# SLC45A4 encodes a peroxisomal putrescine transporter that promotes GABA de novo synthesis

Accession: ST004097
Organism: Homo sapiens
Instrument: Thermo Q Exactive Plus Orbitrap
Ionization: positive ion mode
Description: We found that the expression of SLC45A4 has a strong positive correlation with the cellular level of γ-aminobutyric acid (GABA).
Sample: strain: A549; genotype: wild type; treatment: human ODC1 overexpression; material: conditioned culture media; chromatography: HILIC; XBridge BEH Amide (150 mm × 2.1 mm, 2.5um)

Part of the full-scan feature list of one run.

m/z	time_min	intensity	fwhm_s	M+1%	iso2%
617.887	2.28	4.0e4	5	-	-
533.887	2.28	4.0e4	6	-	-
180.978	2.28	7.1e4	63	-	-
716.936	2.29	5.8e4	18	-	-
738.448	2.29	4.8e4	14	-	-
95.025	2.29	3.9e4	38	-	-
94.066	2.30	3.9e4	22	-	-
167.093	2.31	1.7e5	8	-	-
716.435	2.31	7.3e4	17	-	-
139.018	2.32	3.9e4	29	-	-
206.027	2.33	3.9e4	28	-	-
134.060	2.34	4.6e4	6	-	-
183.161	2.37	3.8e4	5	-	-
127.123	2.38	5.1e4	102	-	-
280.954	2.38	4.1e4	60	-	-
133.983	2.40	1.1e5	61	-	-
248.170	2.40	6.3e4	79	-	-
213.160	2.40	3.8e4	16	-	-
176.139	2.42	1.4e5	65	-	-
574.912	2.44	2.0e5	2	-	-
550.915	2.44	1.5e5	5	-	-
610.931	2.44	1.2e5	2	-	-
533.886	2.44	6.9e4	6	-	-
596.915	2.44	5.1e4	3	-	-
617.887	2.44	4.8e4	9	-	-
598.915	2.45	1.8e5	5	-	-
615.941	2.45	1.6e5	4	-	-
580.910	2.45	1.1e5	6	-	-
573.912	2.45	9.6e4	2	-	-
567.942	2.45	8.7e4	4	-	-
512.895	2.45	8.6e4	4	-	-
593.938	2.45	8.5e4	5	-	-
586.964	2.45	6.5e4	4	-	-
613.943	2.45	5.0e4	7	-	-
574.938	2.45	4.7e4	6	-	-
556.886	2.45	5.8e4	7	-	-
268.175	2.46	4.0e4	52	-	-
616.942	2.48	4.1e4	4	-	-
595.913	2.48	6.3e4	12	-	-
668.822	2.48	5.8e4	10	-	-
242.053	2.49	4.2e4	64	-	-
162.907	2.50	9.8e4	63	-	-
203.934	2.50	4.0e4	13	-	-
167.082	2.50	7.6e4	15	-	-
210.041	2.51	3.7e4	16	-	-
150.055	2.53	2.1e5	9	-	-
369.223	2.54	4.0e4	29	-	-
555.890	2.55	9.1e4	17	-	-
402.233	2.55	3.9e4	53	-	-
393.298	2.56	4.2e4	37	-	-
202.144	2.56	3.9e4	37	-	-
101.108	2.56	4.8e4	9	-	-
242.023	2.56	4.2e4	64	-	-
89.116	2.59	4.2e4	89	-	-
496.304	2.59	4.3e4	6	-	-
197.968	2.63	3.9e4	57	-	-
182.139	2.64	4.2e4	41	-	-
403.101	2.65	3.9e4	33	-	-
369.311	2.66	6.1e4	8	-	-
121.065	2.70	4.5e4	38	-	-
268.104	2.70	3.9e4	7	-	-
322.213	2.70	3.8e4	9	-	-
204.102	2.72	5.2e4	19	-	-
239.978	2.73	6.7e4	65	-	-
301.056	2.73	4.6e4	66	-	-
289.293	2.73	3.8e4	30	-	-
227.991	2.79	6.9e4	63	-	-
159.028	2.79	4.8e4	7	-	-
291.253	2.80	3.7e4	8	-	-
138.066	2.82	4.6e4	182	-	-
199.999	2.82	3.9e4	37	-	-
528.180	2.84	4.7e4	12	-	-
668.822	2.84	4.0e4	7	-	-
589.962	2.84	4.0e4	4	-	-
207.124	2.84	3.9e4	46	-	-
216.028	2.89	4.6e4	63	-	-
198.185	2.89	4.2e4	62	-	-
89.054	2.93	5.2e4	71	-	-
121.040	2.94	4.4e4	60	-	-
200.237	2.94	3.8e4	33	-	-
540.890	2.94	1.7e5	7	-	-
612.941	2.94	1.6e5	2	35	-
533.885	2.94	1.4e5	2	-	-
573.911	2.94	1.2e5	3	-	-
478.860	2.94	1.2e5	7	-	-
567.942	2.94	1.2e5	6	-	-
595.913	2.94	1.0e5	10	-	-
495.868	2.94	9.9e4	3	-	-
512.895	2.94	8.8e4	2	-	-
577.872	2.94	8.6e4	10	-	-
586.964	2.94	7.4e4	7	-	-
617.887	2.94	7.4e4	2	-	-
600.922	2.94	5.9e4	6	-	-
599.915	2.94	5.5e4	8	-	-
564.890	2.94	5.4e4	6	-	-
657.945	2.94	5.4e4	5	-	-
226.165	2.94	3.9e4	51	-	-
555.890	2.95	1.9e5	4	-	-
556.886	2.95	6.9e4	6	-	-
163.100	2.95	4.0e4	36	-	-
